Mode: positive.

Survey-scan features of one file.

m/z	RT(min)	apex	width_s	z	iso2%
182.079	1.88	5.5e2	4	-	-
165.053	1.88	3.7e2	3	1	-
307.080	1.88	2.8e2	3	2	-
136.077	1.88	1.9e2	4	1	-
613.163	1.88	1.6e2	3	-	-
147.046	1.88	7.6e1	3	-	-
308.086	1.88	7.4e1	3	-	-
123.044	1.88	5.5e1	3	-	-
101.023	1.89	1.3e2	3	-	-
346.056	1.89	8.5e1	3	-	-
408.005	1.89	8.2e1	2	-	-
269.165	1.89	5.3e1	2	-	-
170.046	1.93	7.2e1	2	-	-
169.014	1.93	4.7e1	5	-	-
141.962	1.94	6.0e1	14	-	-
348.070	1.95	4.2e2	2	-	-
132.101	1.96	2.9e2	4	-	-
269.109	1.98	6.7e2	3	1	-
136.061	1.98	4.9e2	3	1	-
152.056	2.05	1.3e2	3	-	-
132.102	2.05	4.1e2	4	-	-
141.960	2.09	6.1e1	26	-	-
158.964	2.14	8.2e1	15	-	-
229.157	2.17	7.7e1	3	-	-
113.966	2.19	4.6e1	28	-	-
130.969	2.19	4.4e1	41	-	-
261.144	2.20	5.6e1	3	-	-
128.954	2.22	4.5e1	29	-	-
335.139	2.27	4.8e1	4	-	-
113.968	2.31	4.4e1	7	-	-
166.084	2.55	5.9e2	3	1	-
121.084	2.55	6.5e1	2	-	-
141.960	2.56	4.8e1	9	-	-
368.099	2.61	5.6e1	2	-	-
384.120	2.65	5.5e1	4	-	-
128.952	2.65	4.9e1	11	-	-
220.121	2.72	1.7e2	4	-	-
219.135	2.74	1.1e2	4	-	-
219.054	2.78	6.6e1	3	-	-
113.966	2.80	4.8e1	16	-	-
203.136	2.86	8.3e1	3	-	-
474.176	2.93	2.9e2	3	1	-
319.138	2.93	5.9e1	3	-	-
135.101	2.93	5.6e1	3	-	-
128.954	3.03	5.2e1	50	-	-
501.124	3.06	1.1e2	2	-	-
113.965	3.09	5.2e1	25	-	-
235.141	3.09	4.9e1	3	-	-
229.157	3.10	4.6e1	5	-	-
448.194	3.15	3.8e2	3	1	-
188.069	3.20	4.6e2	3	1	-
205.097	3.20	2.1e2	4	-	-
483.047	3.22	4.9e1	3	-	-
307.173	3.24	6.4e1	4	-	-
231.171	3.36	1.4e2	4	-	-
130.969	3.38	4.7e1	15	-	-
158.962	3.48	1.2e2	94	-	-
611.156	3.50	7.6e1	3	-	-
130.969	3.50	6.0e1	12	-	-
130.966	3.56	5.7e1	6	-	-
581.145	3.59	3.9e3	4	1	12
1161.294	3.60	1.6e2	3	-	-
580.145	3.60	9.8e1	3	-	-
613.139	3.60	9.5e1	2	-	-
1214.193	3.60	5.9e1	3	-	-
634.054	3.60	5.2e1	2	-	-
1215.211	3.60	5.2e1	3	-	-
579.139	3.61	7.2e1	4	-	-
436.179	3.63	6.7e1	7	-	-
438.185	3.64	7.0e1	4	-	-
177.056	3.64	5.0e1	4	-	-
113.966	3.68	5.5e1	32	-	-
401.165	3.70	7.8e1	4	-	-
130.966	3.70	4.7e1	3	-	-
581.149	3.72	7.0e2	3	1	-
130.969	3.75	5.5e1	12	-	-
452.172	3.77	4.4e1	3	-	-
634.059	3.79	9.5e1	6	-	-
681.065	3.79	6.0e1	6	-	-
265.156	3.79	4.9e1	4	-	-
582.153	3.80	3.5e3	6	1	-
1161.288	3.80	2.9e2	3	1	22
1741.423	3.80	1.9e2	2	-	-
563.136	3.80	1.5e2	3	-	-
1214.204	3.80	1.3e2	6	1	52
607.605	3.80	7.9e1	3	-	-
608.602	3.80	6.2e1	5	1	-
1795.346	3.80	6.1e1	4	-	-
603.130	3.80	5.9e1	7	1	-
597.145	3.80	5.2e1	7	-	-
580.146	3.81	2.2e2	3	-	-
613.140	3.81	2.0e2	7	1	-
579.136	3.81	1.4e2	6	-	-
603.138	3.81	5.5e1	5	1	-
680.071	3.82	9.1e1	4	-	-
608.099	3.82	8.1e1	4	-	-
727.211	3.83	4.9e1	2	-	-
635.068	3.86	5.4e1	4	-	-
245.186	3.87	1.0e2	3	-	-
1145.290	3.88	9.5e1	2	-	-
565.147	3.89	4.3e3	3	1	10
547.144	3.89	9.3e1	4	-	-
1129.300	3.89	5.2e1	3	-	-
612.165	3.92	3.3e3	3	1	8
449.108	3.92	2.1e2	3	-	-
664.069	3.92	2.0e2	3	-	-
665.077	3.92	1.8e2	3	1	27
1274.226	3.92	1.2e2	2	1	-
610.149	3.93	2.0e2	2	-	-
643.151	3.93	1.7e2	4	1	-
609.146	3.93	9.2e1	3	-	-
633.144	3.93	6.3e1	4	-	-
627.147	3.93	5.8e1	4	-	-
727.202	3.97	1.1e2	3	-	-
565.155	3.98	5.6e2	3	-	-
130.965	3.98	5.5e1	8	-	-
595.165	4.00	1.5e2	3	-	-
337.057	4.01	1.4e2	4	-	-
1182.204	4.05	1.4e2	3	1	36
618.064	4.05	1.2e2	3	-	-
619.077	4.05	6.6e1	3	-	-
565.126	4.06	6.4e3	2	-	-
566.155	4.06	3.8e3	4	1	7
1129.298	4.06	2.6e2	3	1	-
547.140	4.06	2.4e2	3	1	-
1693.449	4.06	1.7e2	3	1	-
592.108	4.06	7.8e1	4	2	-
664.073	4.06	7.7e1	5	-	-
587.142	4.06	7.3e1	5	-	-
665.073	4.06	6.7e1	3	-	-
1747.342	4.06	5.9e1	2	1	-
593.122	4.06	5.0e1	4	-	-
1151.296	4.06	4.7e1	3	-	-
956.133	4.08	1.1e2	4	1	-
340.074	4.08	4.1e2	3	-	-
434.019	4.08	6.3e1	2	-	-
787.222	4.09	4.8e1	2	-	-
611.155	4.11	1.2e2	5	-	-
449.100	4.12	2.1e3	2	-	-
450.111	4.12	7.0e2	3	1	-
773.188	4.14	1.1e3	3	1	14
565.145	4.16	5.1e3	5	-	-
547.144	4.16	1.5e2	4	-	-
1129.298	4.16	7.2e1	4	-	-
1182.226	4.16	6.7e1	3	-	-
664.076	4.16	4.5e1	4	-	-
664.063	4.17	4.9e1	5	-	-
551.143	4.17	4.5e1	3	-	-
158.963	4.22	1.1e2	35	-	-
611.166	4.23	5.5e1	6	-	-
236.182	4.26	3.2e2	3	-	-
433.114	4.28	2.2e2	4	-	-
596.169	4.29	3.2e3	3	1	8
648.076	4.29	2.4e2	4	-	-
1243.246	4.29	1.3e2	2	1	-
596.410	4.29	6.1e1	3	-	-
651.078	4.29	4.9e1	3	-	-
617.140	4.30	6.5e1	5	-	-
480.223	4.35	3.6e2	3	1	-
815.220	4.35	2.1e2	3	1	-
785.211	4.35	5.0e1	3	-	-
579.168	4.35	2.4e2	4	-	-
130.967	4.35	6.1e1	32	-	-
113.965	4.37	5.0e1	21	-	-
757.195	4.39	1.8e3	3	1	11
179.071	4.39	1.2e2	3	-	-
197.082	4.39	1.1e2	3	-	-
105.036	4.39	5.2e1	3	-	-
787.207	4.41	4.7e3	4	1	12
679.091	4.41	1.4e2	3	-	-
1303.280	4.41	7.2e1	3	-	-
840.123	4.41	5.3e1	3	-	-
1465.292	4.41	5.2e1	2	-	-
681.107	4.41	5.0e1	3	-	-
626.179	4.42	3.2e3	3	1	-
482.237	4.42	3.3e2	2	1	-
463.127	4.42	1.2e2	3	-	-
1302.256	4.42	8.4e1	3	-	-
1411.369	4.42	7.5e1	3	-	-
819.196	4.42	7.0e1	2	1	-
678.091	4.43	1.6e2	4	-	-
535.143	4.45	5.6e2	3	1	-
480.224	4.46	3.3e2	4	1	-
130.965	4.48	4.4e1	4	-	-
801.217	4.52	8.2e1	4	-	-
683.142	4.52	1.2e3	3	1	12
653.139	4.52	1.6e2	3	1	-
715.140	4.52	1.3e2	3	-	-
609.139	4.52	1.2e2	4	-	-
682.126	4.52	5.9e1	4	-	-
579.175	4.54	1.4e2	4	-	-
595.165	4.55	2.9e2	4	1	9
433.112	4.56	4.0e2	3	-	-
757.195	4.57	1.2e3	4	1	12
787.205	4.59	1.1e3	3	1	17
579.169	4.59	2.1e2	3	-	-
639.156	4.63	5.5e2	3	1	10
339.070	4.64	1.8e2	4	-	-
701.149	4.64	6.6e1	5	-	-
763.096	4.64	4.6e1	4	-	-
